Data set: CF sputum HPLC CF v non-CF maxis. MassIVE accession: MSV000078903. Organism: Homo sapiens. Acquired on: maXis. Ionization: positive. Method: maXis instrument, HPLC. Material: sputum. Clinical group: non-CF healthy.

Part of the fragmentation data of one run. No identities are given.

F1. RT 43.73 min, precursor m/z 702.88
strong (>30%): 184.08 226.96
medium (5-30%): 362.93 158.97 227.96
weak (<5%): 430.92 294.95 185.08 645.38 104.11 702.61 186.08 498.91 125.00 228.96 566.90 363.93 211.13

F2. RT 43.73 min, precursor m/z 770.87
strong (>30%): 226.96 362.93 430.92
medium (5-30%): 294.95 158.97 228.96 363.93
weak (<5%): 498.91 227.96 634.90 431.93 364.94 499.91 770.52 363.21 301.22 114.31 226.82

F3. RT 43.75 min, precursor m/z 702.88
strong (>30%): 184.08 226.96
medium (5-30%): 362.94 185.08 294.95 430.92 158.97
weak (<5%): 228.96 337.11 363.94 645.39 125.00 227.96 432.92 364.94 104.11 184.04 228.16

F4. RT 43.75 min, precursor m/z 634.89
strong (>30%): 226.96
medium (5-30%): 158.97 362.94 227.96 430.92
weak (<5%): 294.95 90.98 633.19 57.10 200.21 569.43 115.08 220.10 160.32 160.59 176.99 183.36 437.20

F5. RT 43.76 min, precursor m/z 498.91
strong (>30%): 226.96 158.97
medium (5-30%): 90.98 227.96 158.65 226.48 109.11 120.97 158.78 160.97
weak (<5%): 68.06 159.98 121.01 158.91 200.69 207.06 458.40 161.02

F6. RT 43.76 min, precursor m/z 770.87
strong (>30%): 226.96 362.93 430.92
medium (5-30%): 294.94 158.97 498.91 227.96 431.93 363.94 228.96
weak (<5%): 702.88 432.93 566.91 294.64 65.91 158.28 437.93 634.90

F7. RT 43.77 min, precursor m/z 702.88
strong (>30%): 184.08 226.96
medium (5-30%): 362.93 430.92 294.95 158.97 227.96 185.08
weak (<5%): 645.39 125.00 431.92 498.92 228.96 702.60 566.91 363.94 125.64 226.48

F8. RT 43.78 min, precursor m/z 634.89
strong (>30%): 226.96
medium (5-30%): 158.97 362.93 294.95
weak (<5%): 430.92 228.96 227.96 90.98 632.19 633.19 226.62 226.83 255.24 118.92 198.84 301.22 359.31 158.72

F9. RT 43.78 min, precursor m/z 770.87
strong (>30%): 226.96 362.93 430.93
medium (5-30%): 294.94 158.97 498.91 363.94 227.96
weak (<5%): 431.92 251.14 364.94 613.37 634.88 385.29 59.37 208.19 216.96 409.33

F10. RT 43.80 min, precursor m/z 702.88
strong (>30%): 184.08 226.96
medium (5-30%): 362.93 158.97 430.92 294.95 227.96 185.08
weak (<5%): 125.00 186.08 431.93 498.91 645.38 363.94 699.43 208.91 702.89 163.03

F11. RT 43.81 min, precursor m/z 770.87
strong (>30%): 226.96 362.94 430.92
medium (5-30%): 158.97 294.94 498.91 227.96 432.93 363.94
weak (<5%): 702.61 431.93 226.92 487.25 107.09 268.79 364.94 295.94 90.98

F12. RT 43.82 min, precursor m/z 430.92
strong (>30%): 158.97 226.96
medium (5-30%): 90.98 159.97 167.07 227.96 67.95 158.80 160.97 84.84 431.16
weak (<5%): 393.31 180.98 429.33 311.30 312.30

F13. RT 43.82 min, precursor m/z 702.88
strong (>30%): 184.08 226.96
medium (5-30%): 362.93 158.97 185.08 294.95
weak (<5%): 227.96 430.92 645.39 437.19 364.94 228.96 646.39 363.94 702.62 57.33 368.24 111.93

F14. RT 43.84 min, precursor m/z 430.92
strong (>30%): 158.97
medium (5-30%): 226.96 90.98 311.30 226.81 365.13 123.12 159.97 107.49 157.00 167.07 197.11 344.09 90.78 126.83 309.28 310.30 138.99

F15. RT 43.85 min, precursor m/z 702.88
strong (>30%): 184.08 430.92 226.96
medium (5-30%): 362.93 294.95 158.97 498.91 185.08 431.93
weak (<5%): 227.96 646.39 82.34 364.94 186.08 566.90 645.38 81.31 432.92

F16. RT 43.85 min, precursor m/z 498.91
strong (>30%): 158.97 226.96
medium (5-30%): 90.98 496.58 159.97 227.96 495.59 89.59 298.94 160.97 225.89 158.72 230.93 234.08 389.26 431.34
weak (<5%): 92.98 497.36

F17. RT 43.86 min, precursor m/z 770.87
strong (>30%): 226.96 430.92 362.93
medium (5-30%): 294.95 158.97 227.96 431.92 498.91
weak (<5%): 566.90 364.94 363.94 430.13 666.52 133.11 369.20 409.15 646.37 292.97

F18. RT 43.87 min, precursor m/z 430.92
strong (>30%): 158.97
medium (5-30%): 226.96 90.98 167.07 388.25 227.96 375.34 431.25
weak (<5%): 90.69 309.28 159.97 431.32

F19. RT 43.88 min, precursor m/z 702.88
strong (>30%): 184.08 430.92 362.93 226.96
medium (5-30%): 498.91 294.95 158.97 431.93 185.08
weak (<5%): 363.94 227.96 566.89 646.38 364.94 567.91 104.93 499.92 170.16

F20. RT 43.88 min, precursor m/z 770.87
strong (>30%): 226.96 362.94
medium (5-30%): 430.93 294.94 498.91 158.97 227.95 363.94
weak (<5%): 431.93 295.95 228.96 184.08 226.68 129.99 222.19 449.29 91.07 401.94

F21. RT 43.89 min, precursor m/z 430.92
strong (>30%): 158.97
medium (5-30%): 90.98 226.96 429.33 159.97 64.17 117.35 68.88 311.30
weak (<5%): 118.97 152.71 158.87 158.99 266.70

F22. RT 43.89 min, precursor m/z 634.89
strong (>30%): 226.96
medium (5-30%): 158.97 362.93
weak (<5%): 294.95 430.92 228.96 227.96 363.94 631.18 52.15 90.98 214.89 366.92 498.91 311.30 367.20 632.19 145.96

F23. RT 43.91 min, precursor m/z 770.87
strong (>30%): 226.96 362.93
medium (5-30%): 430.92 158.97 294.95 498.91 363.94 227.96
weak (<5%): 164.01 294.82 634.89 431.92 129.99 364.93 311.20 283.42 295.95 78.24

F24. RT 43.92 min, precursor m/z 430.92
strong (>30%): 158.97 226.95
medium (5-30%): 429.34 90.98 311.30 117.92 348.20 70.97 181.02 365.23 86.78 295.06 87.30 134.96 221.12 428.38 160.97

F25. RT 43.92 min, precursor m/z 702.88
strong (>30%): 184.08 226.96 362.94 430.92
medium (5-30%): 498.91 294.95 431.93 645.37 158.97 566.90
weak (<5%): 227.96 646.39 185.08 702.86 337.12 432.93 499.92 338.13

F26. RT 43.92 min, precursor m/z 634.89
strong (>30%): 226.96
medium (5-30%): 158.97 362.94
weak (<5%): 430.92 227.96 294.94 159.98 632.19 295.95 91.99 49.03 85.73 633.18 158.65 116.09 217.63 229.96 233.15

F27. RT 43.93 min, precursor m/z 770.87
strong (>30%): 226.96 362.94
medium (5-30%): 430.93 158.97 294.95 227.96
weak (<5%): 363.94 498.92 702.87 149.28 284.27 338.65 130.00 399.34 103.73 223.18 295.95 432.94

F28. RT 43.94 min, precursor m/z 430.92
strong (>30%): 158.97 226.96
medium (5-30%): 90.98 309.29 159.97 97.28 143.33 205.13 179.08 114.88 155.03 88.07 158.85 171.05 429.33 311.31

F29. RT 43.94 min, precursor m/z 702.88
strong (>30%): 184.08 226.96
medium (5-30%): 362.93 158.97 294.95
weak (<5%): 125.00 430.93 227.96 185.08 104.11 186.08 295.95 363.95 431.93 133.47 645.39 180.31 226.86

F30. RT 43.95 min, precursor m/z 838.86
strong (>30%): 430.92 362.93 226.96
medium (5-30%): 498.91 566.90 431.93 158.96 294.94 432.93 227.96
weak (<5%): 363.93 129.99 430.68 635.89 707.46 362.99 704.74 144.62

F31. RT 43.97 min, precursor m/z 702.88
strong (>30%): 184.08 226.96
medium (5-30%): 362.93 430.92 158.97 294.95 185.08
weak (<5%): 125.00 227.96 645.39 186.08 228.97 194.26 437.19 95.32 566.91 702.58 183.98

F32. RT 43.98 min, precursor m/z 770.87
strong (>30%): 226.96 362.93 430.92
medium (5-30%): 158.97 294.95 498.92 227.96
weak (<5%): 295.96 431.95 431.92 364.94 566.90 363.94 164.01 385.25 352.91 365.26 383.25

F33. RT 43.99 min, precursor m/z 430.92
strong (>30%): 158.97 226.96
medium (5-30%): 429.32 90.98 311.30 159.97 158.74 56.19 167.07 203.89 227.03 213.00 288.13 312.31 176.98
weak (<5%): 325.34

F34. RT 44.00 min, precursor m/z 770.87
strong (>30%): 226.96 362.93 430.92
medium (5-30%): 158.97 227.96 294.95 566.90 363.94 498.91 364.94
weak (<5%): 228.96 195.11 164.02 208.36 431.92 625.56 268.09 391.27

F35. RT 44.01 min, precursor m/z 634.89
strong (>30%): 226.96
medium (5-30%): 158.97 362.93 227.96 294.95 430.93
weak (<5%): 370.21 55.98 211.31 235.01 265.96 103.14 432.94 159.98 369.22 282.28 354.33 364.94

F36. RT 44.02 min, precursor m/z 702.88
strong (>30%): 184.08 226.96 362.93 430.92
medium (5-30%): 498.91 185.08 566.90 294.95 158.97 645.38
weak (<5%): 431.93 363.94 186.08 227.96 386.25 646.40 158.65 338.12

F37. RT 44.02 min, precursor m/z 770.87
strong (>30%): 226.96 362.93
medium (5-30%): 430.92 294.95 158.97 498.91
weak (<5%): 227.96 566.90 242.96 431.92 294.46 542.93 265.98 385.29 218.26 361.28 702.64 133.30

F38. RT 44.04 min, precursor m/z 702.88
strong (>30%): 184.08 226.96
medium (5-30%): 362.93 430.93 185.08 294.94 158.97 227.96
weak (<5%): 125.00 363.94 186.08 645.39 337.11 90.98 146.06 48.35 634.90 175.24

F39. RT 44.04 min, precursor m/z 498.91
strong (>30%): 158.97 226.96
medium (5-30%): 90.98 227.96 228.96
weak (<5%): 106.35 119.00 230.97 203.16 301.22 51.16 159.97 227.22 495.59 80.01 118.65 139.08 230.95

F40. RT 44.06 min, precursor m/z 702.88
strong (>30%): 184.08 430.92 226.96 362.93
medium (5-30%): 294.94 498.91 185.08 566.91 431.93 158.97
weak (<5%): 685.58 437.20 186.08 645.39 432.93 126.47 422.56 363.94

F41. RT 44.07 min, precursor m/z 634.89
strong (>30%): 226.96
medium (5-30%): 158.97 362.93 227.96
weak (<5%): 294.95 228.96 631.43 430.93 166.82 226.93 140.59 104.63 412.31 500.14 225.72 631.58 75.31 273.20

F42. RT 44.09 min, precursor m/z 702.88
strong (>30%): 184.08 430.92 362.94 226.96
medium (5-30%): 294.95 498.92 185.08 158.97 431.93
weak (<5%): 437.20 566.90 227.96 634.89 152.23 228.15 337.11 363.94 567.91

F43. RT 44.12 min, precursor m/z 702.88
strong (>30%): 184.08 226.96
medium (5-30%): 362.93 294.95 158.97 185.08
weak (<5%): 430.92 645.39 437.19 227.96 125.01 66.79 136.00 91.56 264.29 326.32 432.94 702.62

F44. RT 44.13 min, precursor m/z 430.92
strong (>30%): 158.97
medium (5-30%): 226.96 90.98 311.30 312.32 176.97 141.49 56.36 312.30 91.98 143.02 158.82 429.32 159.97 197.02 387.24
weak (<5%): 393.32

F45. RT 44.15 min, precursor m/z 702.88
strong (>30%): 184.08
medium (5-30%): 362.93 226.96 430.93 185.08 294.95 337.11 498.91 158.97 566.90
weak (<5%): 646.38 437.21 431.93 227.96 438.19 645.38 338.28 432.93

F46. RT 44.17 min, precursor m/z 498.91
strong (>30%): 158.97 226.96
medium (5-30%): 227.97 90.98 301.23 497.37 391.28 55.08 158.67 187.04 291.20 160.97 227.51 228.97 240.13 456.32 185.48 387.26

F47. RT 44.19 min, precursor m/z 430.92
strong (>30%): 158.97
medium (5-30%): 226.96 90.98 166.06 365.14 429.34 311.30 319.20 244.97 302.22 325.34 393.31 429.31

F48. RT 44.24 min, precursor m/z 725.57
strong (>30%): 666.50 542.51 725.57 667.50 543.50
medium (5-30%): 365.14 146.98 366.15 686.46 385.24 668.50 177.10 520.51 301.22 226.95 521.54 502.53 721.52

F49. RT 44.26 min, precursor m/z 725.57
strong (>30%): 666.50 725.57 542.51 667.51
medium (5-30%): 366.15 146.99 543.51 184.08 365.14 242.93 129.99 544.50 47.65 308.20 399.30 520.53 519.47 148.99

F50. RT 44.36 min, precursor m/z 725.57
strong (>30%): 666.50 542.50 725.57 667.50 543.51
medium (5-30%): 146.99 365.15 668.49 301.22 401.03 620.59 343.17 228.97 337.28 544.52 149.10 291.23 666.61

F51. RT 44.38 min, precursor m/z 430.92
strong (>30%): 158.97
medium (5-30%): 226.96 90.98 158.87 429.33 227.96 185.10 313.32 54.93 83.71 226.99 236.11 311.30 393.30
weak (<5%): 312.31

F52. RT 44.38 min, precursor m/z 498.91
strong (>30%): 158.97 226.96
medium (5-30%): 90.98 159.97 381.29 497.38 180.16 494.58 136.12 159.02 495.58 199.99 92.78 176.98 184.01 288.14 456.34
weak (<5%): 302.22

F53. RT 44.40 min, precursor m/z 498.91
strong (>30%): 158.97 226.96
medium (5-30%): 90.98 497.37 150.09 433.24 229.96 382.30 269.26
weak (<5%): 58.44 159.98 161.02 223.09 227.96 302.22 496.59

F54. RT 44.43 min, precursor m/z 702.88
strong (>30%): 184.08 226.96
medium (5-30%): 362.94 294.95 185.08 158.97 430.93
weak (<5%): 227.96 645.39 295.95 186.08 125.00 228.96 646.39 437.19 171.90 498.90 166.50

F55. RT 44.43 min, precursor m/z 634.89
strong (>30%): 226.96
medium (5-30%): 158.97 362.94 631.45
weak (<5%): 632.46 228.96 294.94 227.96 430.93 301.22 437.20 109.30 302.21 143.89 159.97 311.31 283.27 101.37

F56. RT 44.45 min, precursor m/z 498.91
strong (>30%): 158.97 226.96
medium (5-30%): 227.96 497.36 159.97 495.57 295.02 496.58
weak (<5%): 176.98 120.09 158.83 227.06 77.20 243.12 83.58 160.97 205.11 230.93

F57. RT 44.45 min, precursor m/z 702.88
strong (>30%): 184.08 226.96
medium (5-30%): 362.93 430.93 294.94 185.08 158.97
weak (<5%): 227.96 363.94 337.11 437.20 228.96 301.22 645.38 646.39 96.63 700.59 146.65

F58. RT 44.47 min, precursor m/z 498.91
strong (>30%): 158.97 226.96
medium (5-30%): 90.98 227.96 159.97
weak (<5%): 177.11 139.71 401.24 457.30 496.58 80.99 87.22 144.93 176.97 226.25 228.96 362.93 103.95

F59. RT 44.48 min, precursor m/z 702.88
strong (>30%): 184.08 430.93 226.96 362.94
medium (5-30%): 294.95 431.92 185.08 566.91 158.97 498.91
weak (<5%): 363.94 699.45 337.11 78.73 66.05 75.45 420.36 464.31

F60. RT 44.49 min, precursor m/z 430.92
strong (>30%): 158.97
medium (5-30%): 90.98 226.96 311.30 429.33 160.98 93.07 99.34 102.40 137.01 158.02
weak (<5%): 53.05 159.03 431.26 159.97

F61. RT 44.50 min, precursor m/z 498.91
strong (>30%): 158.97 226.96
medium (5-30%): 159.97 90.98 227.96
weak (<5%): 138.87 153.01 138.56 228.96 328.24 440.33 141.56 159.01 497.37 108.22 213.11 108.05 242.93

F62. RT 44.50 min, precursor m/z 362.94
strong (>30%): 158.97
medium (5-30%): 226.96 90.98 263.13 149.03 268.29 94.47 109.10 159.00 243.11 193.09 306.16 363.19 363.25

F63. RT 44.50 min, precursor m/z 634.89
strong (>30%): 226.96
medium (5-30%): 158.97 227.96 362.94 294.94
weak (<5%): 301.22 430.92 228.96 437.20 327.24 140.58 158.44 180.58 264.78 295.98 393.28 152.54 225.53

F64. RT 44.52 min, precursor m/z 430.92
strong (>30%): 158.97
medium (5-30%): 226.96 90.98 431.28 312.30 227.96 158.78 66.27 140.36 317.14 365.12 431.20 81.79 159.16 159.98 227.03 313.30

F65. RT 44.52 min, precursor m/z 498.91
strong (>30%): 158.97 226.96
medium (5-30%): 90.98 227.96 495.58 159.97 160.97 228.96 283.38 79.99
weak (<5%): 301.22 72.49 273.18 176.98 192.12 227.01 237.11 327.24

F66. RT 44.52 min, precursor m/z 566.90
strong (>30%): 226.96
medium (5-30%): 158.97 227.96
weak (<5%): 90.98 301.22 499.38 479.30 533.85 159.97 525.51 566.50 180.56 226.40 160.98 169.11 177.98 362.93 503.32

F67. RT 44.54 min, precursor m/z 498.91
strong (>30%): 158.97 226.96
medium (5-30%): 227.96 496.61 90.98 218.17
weak (<5%): 119.08 131.36 159.97 156.03 298.93 497.38 86.20 175.02 228.96 137.01 495.59

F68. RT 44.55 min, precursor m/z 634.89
strong (>30%): 226.96
medium (5-30%): 158.97 327.23 227.96 294.95
weak (<5%): 566.28 328.24 463.22 631.19 312.30 632.17 206.15 339.25 413.35 363.94 159.97 161.03 251.19

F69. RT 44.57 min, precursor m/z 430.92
strong (>30%): 158.97
medium (5-30%): 226.96 393.30 111.05 158.99 159.97 368.19 150.03 90.98 429.18 207.74 227.95 54.06 164.99 311.30 327.27 133.10 304.16

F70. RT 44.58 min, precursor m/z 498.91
strong (>30%): 158.97 226.96
medium (5-30%): 227.96 496.58 381.29 96.57 327.23 171.00 191.92 235.04 152.85 70.38 133.44 221.10 226.03 226.33 153.01 497.26

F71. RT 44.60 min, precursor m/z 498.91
strong (>30%): 158.97 226.96
medium (5-30%): 90.98 160.98 497.36 175.03 327.23 423.29 107.38 243.13 92.98 190.00 307.20 391.31 423.25
weak (<5%): 250.25 317.08 382.30

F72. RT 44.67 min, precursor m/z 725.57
strong (>30%): 666.49 542.50 725.57
medium (5-30%): 146.98 667.51 543.51 365.15 685.45 228.96 722.33 294.95 367.28 201.25 259.18 363.27 624.41 104.10 158.97

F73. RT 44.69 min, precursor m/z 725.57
strong (>30%): 666.50 725.57 542.50 667.50 543.51
medium (5-30%): 385.24 363.27 668.50 104.11 365.14 146.98 327.24 386.25 147.02 159.97 366.33 206.06 134.11

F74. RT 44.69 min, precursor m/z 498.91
strong (>30%): 158.97 226.96
medium (5-30%): 90.98 159.97 458.42 483.33 198.15 266.30 413.25 496.57 159.73 442.24 465.38 467.32 327.23
